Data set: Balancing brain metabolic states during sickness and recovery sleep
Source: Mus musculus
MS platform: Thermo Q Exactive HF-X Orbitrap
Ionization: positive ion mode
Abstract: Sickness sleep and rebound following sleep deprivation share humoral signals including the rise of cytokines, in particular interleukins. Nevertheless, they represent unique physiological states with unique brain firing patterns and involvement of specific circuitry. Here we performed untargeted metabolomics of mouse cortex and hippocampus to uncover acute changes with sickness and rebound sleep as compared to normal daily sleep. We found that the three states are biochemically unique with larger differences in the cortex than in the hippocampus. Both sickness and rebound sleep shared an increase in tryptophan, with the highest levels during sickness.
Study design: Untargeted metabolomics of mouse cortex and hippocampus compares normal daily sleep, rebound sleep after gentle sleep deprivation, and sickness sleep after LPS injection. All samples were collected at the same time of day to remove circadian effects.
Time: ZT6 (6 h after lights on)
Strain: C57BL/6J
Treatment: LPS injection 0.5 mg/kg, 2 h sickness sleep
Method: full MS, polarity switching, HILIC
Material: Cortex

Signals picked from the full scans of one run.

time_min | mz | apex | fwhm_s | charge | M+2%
8.40 | 107.065 | 4.9e6 | 10 | - | -
8.40 | 143.048 | 2.7e6 | 3 | - | -
8.40 | 124.072 | 2.1e6 | 9 | 1 | -
8.40 | 245.079 | 1.5e6 | 9 | - | -
8.40 | 194.065 | 1.4e6 | 11 | - | -
8.40 | 773.075 | 9.9e5 | 6 | - | -
8.40 | 495.108 | 7.4e5 | 4 | - | -
8.40 | 523.046 | 6.6e5 | 6 | - | -
8.40 | 141.018 | 6.2e5 | 12 | - | -
8.40 | 276.191 | 5.8e5 | 8 | - | -
8.40 | 398.032 | 5.7e5 | 6 | - | -
8.40 | 250.090 | 5.1e5 | 8 | - | -
8.40 | 124.079 | 4.6e5 | 9 | - | -
8.40 | 420.125 | 2.7e5 | 6 | - | -
8.42 | 212.090 | 1.3e6 | 4 | - | -
8.42 | 126.032 | 1.2e6 | 6 | - | -
8.42 | 203.138 | 4.4e5 | 11 | - | -
8.42 | 121.062 | 4.1e5 | 8 | - | -
8.42 | 552.081 | 3.8e5 | 4 | - | -
8.44 | 170.092 | 4.9e6 | 33 | - | -
8.44 | 104.107 | 3.9e6 | 3 | - | -
8.44 | 241.129 | 3.1e6 | 9 | 1 | -
8.44 | 810.130 | 3.8e5 | 4 | - | -
8.44 | 250.085 | 3.5e5 | 8 | - | -
8.46 | 170.057 | 5.2e6 | 8 | - | -
8.46 | 212.070 | 1.1e6 | 7 | - | -
8.46 | 124.999 | 8.4e5 | 3 | - | -
8.46 | 213.092 | 4.6e5 | 64 | - | -
8.46 | 101.071 | 3.7e5 | 13 | - | -
8.46 | 301.067 | 3.6e5 | 9 | - | -
8.48 | 442.127 | 1.2e6 | 4 | - | -
8.48 | 813.600 | 9.5e5 | 12 | - | -
8.48 | 212.121 | 8.9e5 | 16 | - | -
8.48 | 174.076 | 6.5e5 | 6 | - | -
8.48 | 441.130 | 3.8e5 | 6 | - | -
8.50 | 126.033 | 5.4e6 | 3 | - | -
8.50 | 876.107 | 2.5e6 | 11 | 1 | -
8.50 | 688.585 | 1.6e6 | 11 | 1 | -
8.50 | 282.098 | 6.1e5 | 9 | - | -
8.50 | 116.143 | 3.4e5 | 64 | - | -
8.51 | 108.011 | 4.2e6 | 6 | - | -
8.51 | 98.984 | 2.2e6 | 4 | - | -
8.51 | 258.084 | 2.1e6 | 11 | - | -
8.51 | 697.099 | 1.3e6 | 11 | - | -
8.51 | 233.113 | 1.2e6 | 11 | - | -
8.51 | 752.092 | 1.1e6 | 10 | - | -
8.51 | 169.044 | 8.6e5 | 10 | - | -
8.51 | 86.096 | 6.6e5 | 8 | - | -
8.51 | 88.112 | 4.7e5 | 18 | - | -
8.51 | 128.006 | 3.6e5 | 6 | - | -
8.53 | 127.021 | 5.7e6 | 11 | - | -
8.53 | 363.086 | 1.3e6 | 10 | - | -
8.53 | 768.119 | 1.2e6 | 9 | 1 | -
8.53 | 634.592 | 8.8e5 | 11 | 1 | -
8.53 | 814.101 | 5.8e5 | 7 | - | -
8.53 | 939.613 | 5.3e5 | 7 | - | -
8.55 | 393.077 | 2.2e6 | 9 | - | -
8.55 | 518.091 | 1.9e6 | 8 | - | -
8.55 | 378.046 | 1.3e6 | 6 | - | -
8.55 | 440.060 | 9.9e5 | 7 | - | -
8.55 | 364.079 | 9.2e5 | 7 | - | -
8.55 | 249.184 | 5.4e5 | 10 | - | -
8.57 | 361.086 | 5.0e6 | 10 | - | -
8.57 | 127.019 | 3.5e6 | 9 | - | -
8.57 | 283.109 | 2.6e6 | 8 | - | -
8.57 | 261.604 | 2.6e6 | 6 | - | -
8.57 | 751.092 | 2.1e6 | 16 | - | -
8.57 | 259.319 | 2.0e6 | 7 | - | -
8.57 | 174.087 | 1.8e6 | 10 | - | -
8.57 | 86.096 | 1.6e6 | 6 | - | -
8.57 | 252.036 | 1.4e6 | 6 | - | -
8.57 | 469.197 | 1.1e6 | 9 | - | -
8.57 | 876.607 | 7.0e5 | 9 | - | -
8.59 | 515.211 | 2.7e6 | 7 | - | -
8.59 | 256.908 | 1.8e6 | 7 | - | -
8.59 | 126.434 | 6.3e5 | 10 | - | -
8.59 | 280.092 | 6.0e5 | 9 | - | -
8.59 | 125.612 | 5.7e5 | 10 | - | -
8.59 | 71.072 | 5.1e5 | 8 | - | -
8.59 | 760.604 | 4.7e5 | 10 | - | -
8.61 | 336.086 | 3.8e6 | 10 | - | -
8.61 | 628.074 | 1.5e6 | 13 | - | -
8.61 | 753.089 | 5.5e5 | 13 | - | -
8.63 | 258.134 | 1.5e6 | 8 | - | -
8.63 | 938.614 | 6.5e5 | 11 | - | -
8.64 | 389.178 | 4.0e6 | 7 | - | -
8.66 | 230.095 | 5.5e6 | 7 | - | -
8.66 | 72.055 | 7.5e5 | 6 | - | -
8.68 | 343.163 | 3.6e6 | 17 | - | -
8.70 | 132.519 | 5.7e6 | 16 | - | -
8.70 | 131.636 | 5.4e6 | 16 | - | -
8.70 | 87.079 | 2.7e6 | 13 | - | -
8.70 | 72.055 | 2.5e6 | 9 | - | -
8.72 | 115.069 | 1.3e6 | 12 | - | -
8.72 | 87.078 | 1.1e6 | 7 | - | -
8.74 | 131.635 | 2.1e6 | 12 | - | -
8.74 | 132.520 | 1.7e6 | 15 | - | -
8.74 | 94.062 | 1.5e6 | 12 | - | -
8.74 | 65.786 | 1.4e6 | 8 | - | -
8.74 | 238.928 | 1.0e6 | 17 | - | -
8.76 | 264.142 | 3.3e6 | 9 | - | -
8.76 | 115.050 | 2.3e6 | 15 | - | -
8.76 | 65.785 | 1.4e6 | 9 | - | -
8.79 | 87.016 | 2.1e6 | 12 | - | -
8.79 | 325.153 | 1.2e6 | 12 | - | -
8.81 | 87.017 | 1.7e6 | 13 | - | -
8.83 | 349.066 | 3.3e6 | 12 | - | -
8.83 | 255.144 | 2.3e6 | 8 | - | -
8.85 | 261.144 | 2.9e6 | 8 | - | -
8.85 | 426.046 | 2.2e6 | 4 | - | -
8.85 | 370.051 | 1.5e6 | 10 | - | -
8.87 | 84.044 | 3.7e6 | 6 | - | -
8.87 | 655.152 | 1.7e6 | 4 | - | -
8.87 | 559.156 | 1.2e6 | 4 | - | -
8.87 | 259.113 | 7.4e5 | 9 | - | -
8.89 | 83.060 | 4.3e6 | 8 | - | -
8.89 | 110.027 | 2.5e6 | 7 | - | -
8.89 | 519.177 | 1.0e6 | 11 | - | -
8.89 | 210.133 | 9.4e5 | 6 | - | -
8.90 | 346.046 | 9.4e5 | 13 | - | -
8.90 | 112.999 | 8.8e5 | 11 | - | -
8.92 | 77.021 | 3.8e6 | 10 | - | -
8.92 | 130.061 | 3.3e6 | 4 | - | -
8.92 | 189.123 | 2.4e6 | 7 | - | -
8.92 | 130.037 | 1.9e6 | 7 | - | -
8.92 | 120.065 | 1.6e6 | 11 | - | -
8.92 | 144.982 | 5.7e5 | 8 | - | -
8.94 | 233.058 | 3.9e6 | 10 | - | -
8.94 | 309.088 | 3.0e6 | 9 | - | -
8.94 | 77.022 | 2.8e6 | 11 | - | -
8.94 | 162.022 | 2.3e6 | 10 | - | -
8.94 | 170.092 | 2.1e6 | 18 | - | -
8.94 | 245.058 | 1.9e6 | 9 | - | -
8.94 | 77.272 | 5.2e5 | 6 | - | -
8.96 | 130.038 | 4.1e6 | 14 | - | -
8.96 | 123.055 | 3.4e6 | 9 | - | -
8.96 | 291.063 | 1.9e6 | 10 | - | -
8.96 | 100.021 | 1.7e6 | 8 | - | -
8.96 | 524.056 | 1.0e6 | 8 | - | -
8.96 | 94.065 | 8.6e5 | 13 | - | -
8.96 | 73.789 | 5.9e5 | 4 | - | -
8.96 | 327.252 | 4.7e5 | 8 | - | -
8.98 | 147.066 | 2.2e6 | 8 | - | -
8.98 | 542.067 | 2.1e6 | 9 | - | -
8.98 | 147.596 | 1.5e6 | 10 | - | -
8.98 | 146.558 | 1.5e6 | 7 | - | -
8.98 | 130.041 | 1.1e6 | 11 | - | -
8.98 | 142.032 | 1.1e6 | 11 | - | -
8.98 | 130.482 | 6.3e5 | 8 | - | -
9.00 | 454.159 | 1.2e6 | 10 | - | -
9.00 | 127.111 | 6.7e5 | 10 | - | -
9.00 | 304.288 | 3.9e5 | 7 | - | -
9.02 | 131.047 | 3.5e6 | 10 | - | -
9.02 | 115.094 | 5.5e5 | 10 | - | -
9.03 | 358.163 | 1.6e6 | 11 | - | -
9.05 | 130.047 | 5.5e6 | 12 | - | -
9.05 | 330.072 | 4.6e6 | 16 | - | -
9.05 | 130.054 | 2.4e6 | 6 | - | -
9.05 | 130.045 | 2.2e6 | 9 | - | -
9.05 | 169.058 | 2.0e6 | 8 | - | -
9.05 | 112.039 | 1.1e6 | 7 | - | -
9.05 | 127.039 | 1.0e6 | 9 | - | -
9.05 | 212.069 | 4.9e5 | 20 | - | -
9.07 | 146.092 | 5.5e6 | 9 | 1 | -
9.07 | 85.028 | 2.5e6 | 14 | - | -
9.07 | 265.023 | 1.1e6 | 7 | - | -
9.07 | 85.041 | 8.6e5 | 14 | - | -
9.07 | 172.060 | 6.4e5 | 7 | - | -
9.07 | 107.060 | 5.7e5 | 8 | - | -
9.09 | 360.149 | 5.8e6 | 9 | 1 | -
9.09 | 133.060 | 5.7e6 | 8 | - | -
9.09 | 104.078 | 2.6e6 | 4 | - | -
9.09 | 147.044 | 1.2e6 | 9 | - | -
9.09 | 425.043 | 1.1e6 | 9 | - | -
9.09 | 150.067 | 1.0e6 | 10 | - | -
9.09 | 84.039 | 8.2e5 | 10 | - | -
9.09 | 97.028 | 6.7e5 | 8 | - | -
9.09 | 212.119 | 5.8e5 | 20 | - | -
9.11 | 148.065 | 5.4e6 | 8 | - | -
9.11 | 149.057 | 3.4e6 | 9 | - | -
9.11 | 131.034 | 1.8e6 | 9 | - | -
9.11 | 149.066 | 1.6e6 | 9 | - | -
9.11 | 367.148 | 1.6e6 | 8 | - | -
9.11 | 148.069 | 1.6e6 | 7 | - | -
9.11 | 148.049 | 1.4e6 | 8 | - | -
9.11 | 84.046 | 7.5e5 | 6 | - | -
9.13 | 365.104 | 2.3e6 | 8 | - | -
9.13 | 103.058 | 1.8e6 | 9 | - | -
9.13 | 190.118 | 1.1e6 | 9 | - | -
9.13 | 136.063 | 1.0e6 | 8 | - | -
9.13 | 213.094 | 5.0e5 | 26 | - | -
9.13 | 103.062 | 3.1e5 | 8 | - | -
9.15 | 148.064 | 5.7e6 | 8 | - | -
9.15 | 80.049 | 4.7e6 | 11 | - | -
9.15 | 148.050 | 1.7e6 | 10 | - | -
9.15 | 170.042 | 1.6e6 | 7 | - | -
9.15 | 148.067 | 1.4e6 | 8 | - | -
9.15 | 295.112 | 1.3e6 | 6 | - | -
9.15 | 381.078 | 4.2e5 | 4 | - | -
9.16 | 82.065 | 2.4e6 | 11 | - | -
